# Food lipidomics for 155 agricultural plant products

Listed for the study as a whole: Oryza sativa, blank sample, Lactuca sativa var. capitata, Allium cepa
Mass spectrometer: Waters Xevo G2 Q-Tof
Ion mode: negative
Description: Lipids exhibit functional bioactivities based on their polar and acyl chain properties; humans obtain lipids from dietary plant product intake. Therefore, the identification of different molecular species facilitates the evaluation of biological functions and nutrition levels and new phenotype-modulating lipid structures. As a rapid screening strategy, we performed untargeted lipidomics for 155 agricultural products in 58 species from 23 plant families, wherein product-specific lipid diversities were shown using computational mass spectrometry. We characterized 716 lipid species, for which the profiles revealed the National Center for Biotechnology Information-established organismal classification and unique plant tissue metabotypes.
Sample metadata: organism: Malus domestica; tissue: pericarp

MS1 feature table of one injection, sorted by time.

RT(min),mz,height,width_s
4.51,794.543,2.9e2,6
4.51,109.040,5.6e2,6
4.51,557.455,5.6e2,4
4.51,747.525,2.0e2,4
4.53,791.572,5.2e2,5
4.54,385.331,5.0e2,2
4.54,772.529,3.2e2,7
4.54,817.557,2.7e2,7
4.54,507.357,2.0e2,6
4.54,533.464,1.8e2,3
4.54,694.448,1.6e2,12
4.55,842.576,4.8e2,6
4.55,632.229,2.7e2,4
4.55,795.567,2.5e2,5
4.57,144.885,3.3e2,6
4.57,101.934,2.6e2,5
4.57,756.552,2.6e2,7
4.58,825.571,5.5e2,12
4.58,780.599,3.1e2,6
4.58,870.541,1.6e2,5
4.58,693.463,1.5e2,4
4.58,142.880,1.5e2,8
4.58,144.057,1.3e2,10
4.59,806.566,3.1e2,8
4.59,142.884,2.1e2,10
4.59,837.595,2.0e2,5
4.60,109.042,5.6e2,13
4.60,842.463,4.5e2,5
4.60,1486.068,2.4e2,3
4.62,1528.136,5.2e2,3
4.62,1488.074,3.1e2,3
4.64,918.613,5.0e2,5
4.64,741.556,3.8e2,4
4.64,1529.115,3.2e2,7
4.64,697.469,1.4e2,4
4.64,899.576,1.3e2,9
4.66,533.460,3.7e2,4
4.66,882.560,3.6e2,5
4.66,693.447,2.0e2,7
4.66,855.644,1.4e2,4
4.67,816.572,4.1e2,4
4.68,944.566,3.8e2,8
4.69,771.582,2.8e2,7
4.69,883.569,2.7e2,9
4.71,898.585,4.9e2,6
4.71,467.452,4.0e2,4
4.71,823.571,2.4e2,8
4.71,465.432,1.9e2,8
4.71,137.010,1.8e2,10
4.72,918.607,4.5e2,5
4.72,755.575,3.8e2,5
4.72,945.584,3.6e2,6
4.72,134.034,3.0e2,6
4.73,138.019,1.3e2,7
4.73,670.460,1.2e2,9
4.75,197.808,4.3e2,4
4.75,696.463,3.1e2,3
4.75,816.565,1.6e2,5
4.75,765.624,1.4e2,8
4.76,882.557,2.6e2,4
4.76,136.052,2.5e2,3
4.76,731.549,1.4e2,8
4.76,281.245,1.2e2,4
4.76,875.659,1.0e2,3
4.76,829.578,2.8e2,5
4.76,834.597,1.3e2,7
4.77,898.571,1.2e2,3
4.78,137.032,1.4e2,8
4.79,671.470,3.7e2,3
4.79,130.041,2.3e2,3
4.79,814.551,6.0e2,3
4.79,115.006,4.7e2,7
4.79,147.031,4.5e2,5
4.79,802.562,4.1e2,6
4.79,322.713,3.0e2,3
4.79,252.989,1.5e2,2
4.79,918.614,5.1e2,2
4.79,933.584,1.9e2,2
4.79,159.976,1.6e2,5
4.80,841.593,2.1e2,2
4.80,928.646,5.4e2,2
4.80,768.563,4.1e2,4
4.80,945.557,3.4e2,3
4.80,863.656,3.1e2,5
4.80,822.569,2.7e2,2
4.80,697.485,2.6e2,3
4.80,994.488,2.6e2,3
4.80,950.672,2.0e2,3
4.80,917.615,1.7e2,3
4.81,320.719,2.8e2,5
4.81,144.880,2.2e2,4
4.81,101.933,1.8e2,6
4.81,737.550,1.8e2,4
4.82,929.635,3.2e2,3
4.82,774.562,2.3e2,1
4.82,976.622,5.7e2,4
4.82,710.569,5.7e2,4
4.82,932.578,5.3e2,3
4.82,899.655,4.1e2,2
4.82,827.585,3.6e2,3
